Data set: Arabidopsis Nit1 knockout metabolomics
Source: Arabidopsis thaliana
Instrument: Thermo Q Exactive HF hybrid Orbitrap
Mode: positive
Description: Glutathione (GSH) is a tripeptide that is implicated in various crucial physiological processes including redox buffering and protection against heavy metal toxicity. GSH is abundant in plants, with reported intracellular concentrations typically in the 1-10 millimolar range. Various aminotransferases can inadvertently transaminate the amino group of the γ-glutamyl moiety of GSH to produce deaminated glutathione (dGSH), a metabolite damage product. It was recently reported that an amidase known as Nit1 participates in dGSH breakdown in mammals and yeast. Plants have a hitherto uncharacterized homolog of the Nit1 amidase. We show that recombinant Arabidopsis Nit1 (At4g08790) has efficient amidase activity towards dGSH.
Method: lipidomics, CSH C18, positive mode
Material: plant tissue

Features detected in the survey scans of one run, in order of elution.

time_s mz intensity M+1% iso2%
485 642.6042 1.0e8 43 10
485 607.5667 6.0e7 42 10
485 814.6722 3.9e7 60 19
485 341.3054 9.7e6 24 3
485 818.6880 8.0e6 57 17
485 647.5594 3.9e7 43 10
488 149.0236 3.6e7 9 -
490 301.1414 6.4e6 19 2
492 694.6721 8.8e6 49 11
495 688.6403 7.1e6 56 17
497 832.7038 6.2e7 56 17
497 397.3834 2.7e7 31 5
497 856.6801 9.4e6 55 8
497 837.6590 1.0e7 57 15
497 695.6135 5.7e6 53 16
498 537.4450 6.2e7 39 8
498 536.4382 3.9e7 - -
500 341.3208 7.8e6 28 -
500 327.3050 6.4e6 27 -
500 217.1953 6.3e6 20 -
500 381.3520 6.1e6 30 -
500 716.6720 1.3e9 56 15
500 681.6345 1.2e8 56 15
500 698.6612 5.1e7 59 15
500 179.1645 1.3e7 15 -
500 179.1696 9.1e6 14 -
500 477.4461 7.7e6 37 4
500 581.4360 7.6e6 43 -
500 179.4151 7.3e6 - -
500 409.3835 6.3e6 37 -
500 721.6261 1.0e8 57 16
500 850.6182 7.0e6 54 21
502 158.0272 1.3e7 - -
502 676.6040 6.8e6 48 -
505 980.2801 2.6e8 95 88
507 714.6560 1.0e7 55 -
507 149.0235 2.9e7 - -
510 864.6340 9.1e7 63 24
510 886.6155 1.3e7 61 25
510 890.7248 1.8e7 65 20
510 812.6566 1.3e7 59 20
510 895.6799 6.1e6 70 21
513 149.0236 3.1e7 - -
514 666.5832 6.4e6 47 11
516 149.0236 3.4e7 - -
519 149.0236 3.6e7 - -
519 716.6718 7.9e6 59 -
519 301.1414 7.6e6 16 2
522 768.6665 6.3e7 58 17
522 773.6211 1.1e7 58 16
522 751.6392 8.7e6 54 17
525 149.0236 3.7e7 - -
526 654.6559 2.7e7 50 13
526 659.6113 1.5e7 49 12
526 619.6186 7.7e6 53 10
529 149.0235 3.8e7 - -
532 1054.2993 2.9e8 102 101
534 149.0235 3.3e7 - -
536 892.7404 5.0e7 64 21
536 149.0236 4.4e7 9 -
536 897.6956 1.7e7 70 19
540 149.0236 4.0e7 - -
540 301.1414 1.0e7 16 2
546 149.0235 3.1e7 - -
549 784.7345 5.3e8 61 19
549 789.6886 5.3e7 59 18
549 749.6967 4.6e7 57 17
549 766.7235 1.7e7 60 22
552 149.0235 3.6e7 - -
554 301.1413 7.7e6 16 -
556 1128.3178 2.1e8 110 -
556 125.4771 8.1e6 - -
556 125.5881 8.0e6 16 -
556 125.3660 7.2e6 - -
557 766.6508 4.7e8 59 18
557 771.6054 2.6e7 62 19
557 749.6241 1.7e7 50 15
559 895.7590 2.3e7 - -
560 149.0235 3.9e7 - -
560 894.7557 3.5e7 - -
560 868.7402 2.3e7 59 19
560 896.7625 8.0e6 25 -
560 899.7112 8.0e6 - -
565 149.0235 4.2e7 9 -
565 301.1414 1.2e7 19 2
573 722.7187 3.9e7 58 15
573 687.6814 6.3e6 55 18
573 727.6739 5.7e6 58 16
574 149.0235 3.5e7 - -
575 1016.8447 7.7e6 76 29
582 870.7559 2.1e7 60 19
582 875.7112 8.0e6 61 18
583 149.0235 3.5e7 - -
583 896.7714 1.5e7 68 23
586 149.0236 4.6e7 - -
589 922.7873 8.6e6 65 22
590 852.7970 3.4e7 66 22
595 690.6197 4.1e7 51 13
595 395.3677 2.8e7 33 5
595 695.5750 1.5e7 56 12
596 409.3833 5.3e7 34 5
596 704.6352 3.8e7 54 16
596 709.5904 2.0e7 50 13
601 149.0235 4.3e7 9 -
601 301.1413 1.0e7 19 2
604 872.7712 1.8e7 64 19
604 877.7265 6.6e6 57 16
604 834.7134 9.3e6 63 20
605 898.7870 9.9e6 66 22
605 704.6351 1.3e7 56 15
605 409.3833 1.3e7 32 7
607 678.6196 3.0e7 55 -
607 719.6543 2.5e7 - -
607 383.3677 2.2e7 - -
607 723.6062 1.8e7 54 16
607 683.5750 7.0e6 - -
608 149.0235 4.7e7 9 1
608 423.3990 5.7e7 34 6
608 718.6510 4.8e7 - -
608 924.8029 2.1e7 64 22
608 384.3710 6.9e6 - -
608 1014.8288 6.7e6 73 -
608 720.6576 6.7e6 - -
610 149.0236 3.7e7 - -
612 301.1414 7.2e6 16 2
613 149.0236 3.7e7 - -
613 790.7813 8.2e6 58 17
619 692.6355 2.5e8 52 14
619 397.3833 1.8e8 33 5
619 697.5904 4.6e7 54 14
619 395.3678 1.6e7 32 -
619 840.7604 1.3e7 60 19
619 545.5088 7.4e6 44 9
619 1000.8503 5.6e6 76 31
622 409.3833 5.3e7 32 5
622 706.6508 2.3e7 52 14
623 711.6062 1.4e7 53 13
623 149.0235 3.9e7 8 -
624 848.7714 6.1e6 58 19
625 874.7872 6.8e6 59 21
626 301.1414 8.0e6 16 2
630 149.0235 4.8e7 - -
630 926.8185 3.4e7 67 22
630 409.3833 2.2e7 35 5
630 900.8028 1.5e7 63 18
630 706.6509 1.2e7 53 16
630 931.7738 7.1e6 65 22
631 423.3989 4.2e7 35 -
631 720.6666 2.0e7 54 15
631 383.3676 1.9e7 31 6
632 680.6353 1.5e7 53 15
632 725.6219 1.0e7 56 14
636 301.1414 7.1e6 19 -
637 149.0236 4.0e7 - -
640 842.7761 1.0e7 65 22
640 545.5089 8.1e6 48 -
640 149.0235 3.9e7 9 -
642 149.0235 3.6e7 - -
643 397.3832 1.5e8 31 5
643 694.6509 1.3e8 53 14
643 699.6059 2.6e7 55 14
644 149.0235 4.6e7 - -
645 880.7916 8.8e6 71 23
646 149.0236 4.0e7 - -
649 902.8186 1.1e7 61 19
651 928.8342 1.1e7 67 23
654 149.0235 4.5e7 9 -
654 301.1414 1.1e7 17 -
654 954.8497 7.0e6 72 24
656 149.0235 4.4e7 9 -
658 869.8342 2.3e7 59 19
658 874.7894 6.9e6 60 19
658 908.8232 2.1e7 66 23
659 149.0235 4.9e7 - -
662 545.5090 1.4e7 42 9
662 818.7763 1.3e7 67 21
662 823.7315 6.8e6 51 16
665 149.0235 4.0e7 - -
666 908.8232 7.5e6 67 26
667 149.0236 4.1e7 9 -
668 397.3835 6.2e6 29 4
669 545.5090 1.1e7 40 10
669 1020.8760 6.6e6 80 26
669 948.8545 2.1e7 74 26
670 930.8498 9.6e6 68 23
672 956.8655 8.6e6 70 26
673 149.0236 4.9e7 8 -
675 149.0236 3.9e7 - -
677 910.8388 1.8e7 68 24
677 367.3364 1.1e7 30 2
679 149.0235 4.1e7 9 -
679 846.8075 5.8e6 70 22
683 898.8388 1.3e7 66 22
685 910.8387 6.7e6 67 25
685 149.0235 4.7e7 8 -
689 976.8858 1.3e8 76 28
689 981.8407 1.4e7 76 28
689 681.6343 9.7e6 60 15
693 149.0235 4.2e7 - -
695 149.0235 4.1e7 - -
698 886.8386 1.2e7 64 23
701 369.3520 1.0e9 30 4
701 724.6979 3.4e8 54 15
701 729.6528 2.3e7 53 16
701 1076.0155 1.2e7 82 41
701 161.1326 5.8e6 - -
704 149.0235 4.3e7 - -
704 926.8702 1.4e7 68 25
704 886.8386 7.5e6 72 19
706 978.9019 1.3e8 76 28
706 983.8567 1.3e7 72 30
706 681.6344 1.2e7 54 13
707 149.0235 5.0e7 10 -
708 914.8701 1.9e7 74 25
711 301.1414 8.1e6 18 2
713 149.0236 5.1e7 - -
714 1044.9490 4.8e7 80 33
718 954.9016 9.3e7 76 27
718 916.8855 2.7e7 70 23
718 980.9171 2.4e7 81 30
718 681.6345 1.1e7 59 17
718 959.8567 5.7e6 74 26
720 149.0236 5.0e7 9 -
721 994.9330 7.1e6 81 28
721 1046.9646 4.8e7 83 32
723 982.9330 1.4e7 76 -
724 149.0235 6.6e7 8 -
725 1008.9486 1.5e7 79 29
725 1128.8178 8.7e6 146 -
725 892.8857 1.4e7 71 24
725 942.9016 1.0e7 73 30
727 1048.9800 1.4e7 89 38
727 149.0236 5.7e7 9 -
727 1022.9646 5.6e7 78 30
727 984.9479 2.1e7 71 28
727 749.6970 6.5e6 60 15
731 970.9330 9.4e6 71 31
731 1010.9642 7.7e6 93 30
732 1050.9959 6.8e6 82 31
732 960.9485 8.2e6 71 28
734 998.9645 1.0e7 74 26
734 1038.9960 6.0e6 85 31
737 1067.0272 8.3e6 80 29
739 149.0236 6.8e7 - -
740 1095.0585 1.3e7 81 37
742 1045.0062 2.7e7 84 31
742 366.2644 1.2e7 - -
742 1027.9801 6.5e6 82 28
742 369.3521 8.9e7 31 4
744 149.0236 7.4e7 9 -
747 391.2848 1.9e7 27 -
752 158.0272 1.4e7 - -
753 279.1595 1.1e8 18 -
753 149.0236 7.2e7 8 -
753 205.0863 1.9e7 - -
755 149.0236 7.0e7 - -
761 130.1592 5.1e7 0 -
761 301.1415 1.7e7 17 2
761 228.1053 6.9e6 - -
762 226.9518 7.9e6 - -
763 186.0584 4.2e7 7 3
777 158.0273 8.3e6 - -
